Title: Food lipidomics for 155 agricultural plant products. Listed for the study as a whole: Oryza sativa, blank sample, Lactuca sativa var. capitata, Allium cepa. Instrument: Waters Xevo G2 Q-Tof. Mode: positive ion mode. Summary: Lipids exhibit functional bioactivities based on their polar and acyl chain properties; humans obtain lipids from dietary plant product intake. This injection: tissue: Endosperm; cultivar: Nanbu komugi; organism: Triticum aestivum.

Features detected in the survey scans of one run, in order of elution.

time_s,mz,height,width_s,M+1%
3,155.067,8.2e2,1,-
3,123.086,8.7e2,2,-
3,107.072,6.6e2,2,-
4,201.114,1.2e3,8,-
4,197.114,9.9e2,1,-
4,188.964,7.1e2,1,-
4,244.156,8.2e2,1,-
5,139.050,1.3e3,10,-
5,260.151,1.3e3,6,-
5,391.279,8.0e2,9,-
5,195.124,7.9e2,2,-
5,260.191,7.1e2,1,-
5,229.143,1.1e3,4,-
5,251.183,1.1e3,3,-
5,283.149,6.8e2,2,-
5,213.151,7.8e2,2,-
6,201.110,9.7e2,4,-
6,274.170,5.9e2,4,-
6,123.081,1.3e3,3,-
6,213.148,7.3e2,2,-
6,181.120,6.4e2,2,-
6,139.112,6.1e2,1,-
6,188.958,1.4e3,6,-
6,246.166,1.2e3,2,-
6,193.121,7.1e2,3,-
6,115.075,6.4e2,2,-
6,215.127,5.8e2,2,-
7,262.162,8.6e2,4,-
7,309.206,7.4e2,2,-
7,276.150,6.3e2,1,-
7,187.097,7.6e2,4,-
7,267.156,1.2e3,3,-
7,139.079,8.5e2,3,-
7,241.146,8.1e2,2,-
7,243.125,6.1e2,1,-
7,223.136,1.1e3,2,-
7,153.095,8.5e2,3,-
7,195.101,7.3e2,2,-
8,139.075,8.7e2,3,-
8,267.121,7.3e2,5,-
8,269.247,7.0e2,9,-
8,274.164,8.8e2,3,-
8,307.147,7.8e2,2,-
8,228.194,1.2e3,1,-
8,127.079,7.7e2,2,-
8,269.141,7.2e2,2,-
8,255.191,8.4e2,2,-
8,271.157,6.6e2,5,-
8,304.171,5.9e2,3,-
9,283.150,1.1e3,4,-
9,245.141,8.2e2,3,-
9,185.084,6.3e2,2,-
9,253.142,7.3e2,3,-
9,271.190,6.3e2,3,-
10,171.150,1.4e3,7,-
10,260.147,8.6e2,2,-
10,253.179,7.4e2,2,-
10,285.167,6.8e2,2,-
10,225.110,1.0e3,4,-
10,211.102,8.0e2,3,-
10,287.146,6.8e2,1,-
10,253.144,1.5e3,8,-
10,269.176,6.3e2,2,-
10,199.134,6.3e2,4,-
10,318.187,6.0e2,2,-
10,147.933,1.6e3,5,-
11,155.110,9.3e2,3,-
11,167.069,6.4e2,4,-
11,230.138,6.1e2,3,-
11,260.153,1.3e3,3,-
11,244.155,8.8e2,5,-
11,129.104,8.2e2,2,-
11,269.144,7.9e2,2,-
11,193.122,7.6e2,3,-
11,218.141,7.4e2,3,-
11,229.110,6.9e2,4,-
11,237.148,9.0e2,3,-
11,199.095,9.5e2,2,-
11,127.076,7.4e2,1,-
12,257.138,9.9e2,6,-
12,197.157,8.3e2,4,-
12,170.130,1.8e3,16,-
12,288.177,1.2e3,10,-
12,251.184,8.4e2,4,-
12,245.135,7.4e2,3,-
12,244.159,8.3e2,2,-
12,187.135,6.0e2,3,-
13,129.099,6.6e2,3,-
13,243.123,6.4e2,5,-
13,318.184,6.2e2,5,-
13,188.958,1.5e3,2,-
13,260.150,1.0e3,2,-
13,211.097,8.1e2,3,-
13,209.122,7.8e2,2,-
14,304.174,6.9e2,5,-
14,309.134,6.2e2,2,-
14,251.126,1.1e3,6,-
14,271.193,9.2e2,6,-
14,182.190,6.6e2,4,-
15,213.113,1.5e3,13,-
15,134.119,1.1e3,4,-
15,239.130,1.0e3,5,-
15,139.074,8.3e2,8,-
15,295.152,7.8e2,5,-
15,311.146,7.4e2,5,-
15,309.165,7.4e2,6,-
15,285.167,6.5e2,7,-
16,253.135,1.6e3,7,-
16,283.096,1.5e3,4,-
16,301.139,1.3e3,2,-
16,255.157,1.3e3,6,-
16,267.108,1.3e3,4,-
16,201.113,1.1e3,5,-
16,277.168,9.3e2,4,-
16,327.117,9.2e2,4,-
16,213.150,9.2e2,11,-
16,305.163,9.1e2,6,-
16,288.183,8.9e2,4,-
16,217.109,7.8e2,8,-
16,113.061,6.3e2,5,-
16,360.150,6.3e2,6,-
17,325.112,1.4e3,4,-
17,170.080,1.2e3,4,-
17,215.126,1.1e3,5,-
17,271.154,1.0e3,4,-
17,199.169,1.0e3,5,-
17,269.178,8.9e2,6,-
17,173.139,7.4e2,3,-
17,203.054,7.2e2,5,-
17,235.140,6.6e2,5,-
17,381.082,6.2e2,6,-
17,179.123,6.2e2,5,-
17,267.122,1.2e3,7,-
17,255.120,9.8e2,9,-
17,223.096,9.1e2,6,-
17,381.071,8.2e2,5,-
17,217.068,7.7e2,6,-
18,188.071,1.2e3,6,-
18,107.071,9.3e2,6,-
18,397.255,7.1e2,4,-
18,239.125,7.0e2,5,-
18,117.091,1.3e3,3,-
18,114.091,7.9e2,4,-
18,258.125,7.9e2,5,-
18,197.150,7.1e2,9,-
19,225.149,1.6e3,6,-
19,260.153,1.3e3,7,-
19,172.133,1.2e3,6,-
19,195.102,1.1e3,5,-
19,199.097,7.9e2,10,-
19,298.092,6.2e2,3,-
20,211.095,1.4e3,5,-
20,241.144,1.4e3,12,-
20,149.062,7.1e2,6,-
21,267.147,1.5e3,6,-
21,256.156,8.1e2,2,-
21,209.154,7.1e2,7,-
21,109.101,6.4e2,10,-
21,103.955,6.3e2,3,-
21,245.137,1.1e3,5,-
21,237.147,1.0e3,4,-
21,251.167,9.3e2,11,-
21,227.089,8.6e2,4,-
21,169.122,7.9e2,11,-
21,137.100,7.2e2,3,-
21,265.197,7.2e2,2,-
21,283.155,7.1e2,7,-
21,195.098,6.8e2,3,-
21,177.055,1.5e3,6,-
21,223.136,8.7e2,8,-
22,171.101,1.0e3,4,-
22,253.183,9.4e2,8,-
22,183.140,8.9e2,2,-
22,271.158,8.0e2,5,-
22,165.091,7.7e2,6,-
22,227.186,7.5e2,4,-
22,139.078,6.4e2,7,-
22,123.118,6.2e2,7,-
22,255.160,1.3e3,7,-
22,246.171,1.1e3,3,-
22,230.141,8.6e2,4,-
22,337.235,8.2e2,2,-
22,151.110,6.9e2,4,-
22,207.138,6.6e2,2,-
22,212.168,6.5e2,4,-
22,213.180,6.2e2,2,-
22,195.103,7.7e2,6,-
23,185.080,9.0e2,5,-
23,213.153,9.0e2,4,-
23,225.116,7.8e2,2,-
23,193.122,6.7e2,9,-
23,285.172,6.5e2,2,-
23,244.194,1.7e3,3,-
23,229.141,1.5e3,3,-
23,333.263,1.3e3,3,-
23,209.118,1.2e3,12,-
23,355.249,8.8e2,3,-
23,323.259,8.7e2,10,-
23,215.129,8.1e2,3,-
23,200.158,6.3e2,6,-
24,253.146,1.2e3,7,-
24,239.129,1.1e3,8,-
24,274.165,1.0e3,6,-
24,272.155,6.7e2,4,-
24,137.097,1.1e3,18,-
24,288.182,9.6e2,8,-
24,125.061,6.2e2,3,-
24,327.218,6.1e2,2,-
24,319.227,5.9e2,2,-
24,244.190,1.3e3,3,-
24,239.166,9.7e2,2,-
24,255.126,8.9e2,7,-
24,255.197,8.5e2,3,-
24,197.155,8.4e2,8,-
24,325.265,7.2e2,3,-
25,201.114,1.1e3,8,-
25,290.159,9.9e2,4,-
25,181.083,7.8e2,4,-
25,163.074,6.9e2,4,-
25,246.170,1.2e3,7,-
25,318.195,7.5e2,3,-
25,163.078,6.2e2,3,-
25,195.138,1.4e3,2,-
25,215.133,7.3e2,3,-
26,237.143,8.7e2,3,-
26,262.169,8.0e2,3,-
26,214.180,7.7e2,5,-
26,287.171,7.5e2,2,-
26,221.157,7.3e2,3,-
26,228.129,6.7e2,1,-
26,251.126,6.2e2,7,-
26,283.159,5.8e2,2,-
26,190.960,1.4e3,4,-
26,187.099,7.0e2,4,-
26,197.151,6.9e2,4,-
26,309.206,6.1e2,3,-
26,179.107,7.5e2,5,-
26,181.124,7.3e2,10,-
26,151.113,6.4e2,3,-
26,223.133,1.4e3,4,-
26,229.201,1.3e3,4,-
26,391.290,9.6e2,2,-
26,227.203,8.2e2,1,-
27,139.048,8.3e2,2,-
27,251.180,8.3e2,4,-
27,321.242,6.8e2,4,-
27,213.114,1.4e3,7,-
27,311.191,9.9e2,2,-
27,315.084,9.6e2,5,-
27,250.179,8.6e2,2,-
27,333.267,8.5e2,2,-
27,257.138,7.6e2,8,-
27,305.248,7.0e2,10,-
27,222.170,5.9e2,3,-
27,213.149,1.2e3,8,-
27,291.196,7.9e2,3,-
27,223.096,7.4e2,5,-
27,193.159,7.3e2,2,-
27,115.075,7.2e2,3,-
27,163.114,7.2e2,1,-
27,129.103,6.6e2,13,-
27,163.138,6.3e2,1,-
27,215.126,5.9e2,4,-
27,266.145,5.9e2,2,-
27,123.081,1.5e3,21,-
27,246.175,1.1e3,6,-
27,260.150,1.0e3,4,-
27,237.110,1.0e3,1,-
27,201.112,9.8e2,2,-
27,199.099,8.5e2,7,-
27,253.150,7.0e2,2,-
27,253.107,6.2e2,2,-
28,269.175,1.1e3,5,-
28,239.166,9.3e2,3,-
28,271.156,8.5e2,2,-
28,209.150,8.4e2,1,-
28,177.131,7.4e2,2,-
28,206.150,7.3e2,3,-
28,218.136,6.4e2,3,-
28,193.125,6.3e2,2,-
28,225.147,1.1e3,1,-
28,271.187,8.1e2,4,-
28,195.097,6.3e2,2,-
28,190.956,1.1e3,5,-
28,255.194,6.7e2,2,-
28,127.075,5.9e2,1,-
28,155.106,1.2e3,4,-
28,333.258,8.7e2,2,-
28,139.077,7.9e2,14,-
28,379.294,7.0e2,2,-
28,321.248,6.1e2,4,-
29,197.118,1.2e3,7,-
29,391.282,1.0e3,9,-
29,201.116,1.0e3,2,-
29,199.177,8.8e2,3,-
29,113.061,6.7e2,1,-
29,285.167,5.8e2,3,-
29,225.114,1.3e3,5,-
29,227.202,1.1e3,2,-
29,318.192,7.7e2,7,-
29,220.153,7.3e2,1,-
30,195.141,1.1e3,2,-
30,205.085,1.0e3,6,-
30,245.144,8.2e2,3,-
30,183.138,8.1e2,3,-
30,255.121,6.7e2,5,-
30,211.097,9.9e2,5,-
30,193.146,8.4e2,2,-
30,291.198,6.7e2,3,-
30,229.088,1.6e3,5,-
30,165.128,6.3e2,2,-
31,262.164,8.6e2,5,-
31,280.161,7.3e2,3,-
31,229.205,9.8e2,2,-
31,199.182,6.8e2,2,-
31,295.190,6.6e2,5,-
31,181.087,6.3e2,6,-
31,244.152,1.4e3,5,-
31,171.147,1.4e3,5,-
31,256.167,7.1e2,1,-
31,271.158,6.1e2,3,-
31,171.102,1.5e3,12,-
31,195.139,1.1e3,2,-
31,267.155,9.3e2,2,-
31,127.079,6.0e2,2,-
32,253.144,1.0e3,11,-
32,151.094,7.4e2,3,-
32,379.300,7.4e2,1,-
32,291.195,6.8e2,2,-
32,190.959,1.2e3,7,-
32,239.162,9.5e2,1,-
32,297.243,6.1e2,4,-
32,257.134,6.6e2,2,-
32,130.158,6.5e2,3,-
32,249.201,6.0e2,1,-
33,205.080,8.5e2,3,-
33,253.179,7.7e2,10,-
33,229.108,6.8e2,2,-
33,274.170,9.2e2,2,-
33,182.194,7.0e2,2,-
33,271.154,6.8e2,3,-
33,293.212,6.6e2,2,-
33,197.154,9.5e2,9,-
33,239.127,9.0e2,4,-
33,215.130,7.7e2,7,-
33,179.108,6.8e2,8,-
33,165.092,6.2e2,6,-
34,246.171,1.1e3,7,-
34,255.197,6.3e2,8,-
34,223.169,5.8e2,3,-
34,267.150,9.0e2,2,-
34,211.101,7.8e2,4,-
34,379.296,7.2e2,2,-
34,134.117,6.0e2,3,-
34,213.147,9.7e2,2,-
34,211.166,7.9e2,2,-
34,391.278,7.6e2,5,22
34,181.089,7.3e2,1,-
34,272.150,6.7e2,2,-
34,155.072,6.2e2,3,-
34,151.113,6.1e2,2,-
35,153.093,9.1e2,6,-
35,197.119,1.4e3,2,-
35,251.187,1.4e3,2,-
35,262.167,1.1e3,9,-
35,111.082,9.4e2,2,-
35,141.091,7.1e2,3,-
35,227.203,6.2e2,4,-
35,223.135,1.2e3,2,-
35,209.118,1.0e3,7,-
35,199.168,9.2e2,2,-
36,288.178,1.3e3,1,-
36,257.140,8.9e2,2,-
36,225.151,7.6e2,9,-
36,311.191,5.9e2,1,-
36,221.117,6.2e2,2,-
36,321.238,6.0e2,2,-
36,274.197,6.0e2,2,-
36,205.087,1.0e3,9,-
36,241.144,1.1e3,11,-
36,130.162,8.6e2,3,-
36,251.129,6.5e2,4,-
37,269.138,9.9e2,4,-
37,290.202,7.7e2,2,-
37,271.192,6.7e2,7,-
37,197.114,5.9e2,1,-
37,269.251,1.1e3,4,-
37,251.187,7.7e2,2,-
37,185.083,6.6e2,12,-
37,239.166,6.6e2,4,-
37,190.960,1.2e3,7,-
37,227.197,6.0e2,3,-
38,139.051,1.1e3,3,-
38,223.140,9.5e2,2,-
38,288.186,9.5e2,2,-
38,267.152,9.3e2,5,-
38,269.179,7.5e2,6,-
38,141.092,1.0e3,5,-
38,101.061,8.0e2,1,-
38,165.091,7.6e2,5,-
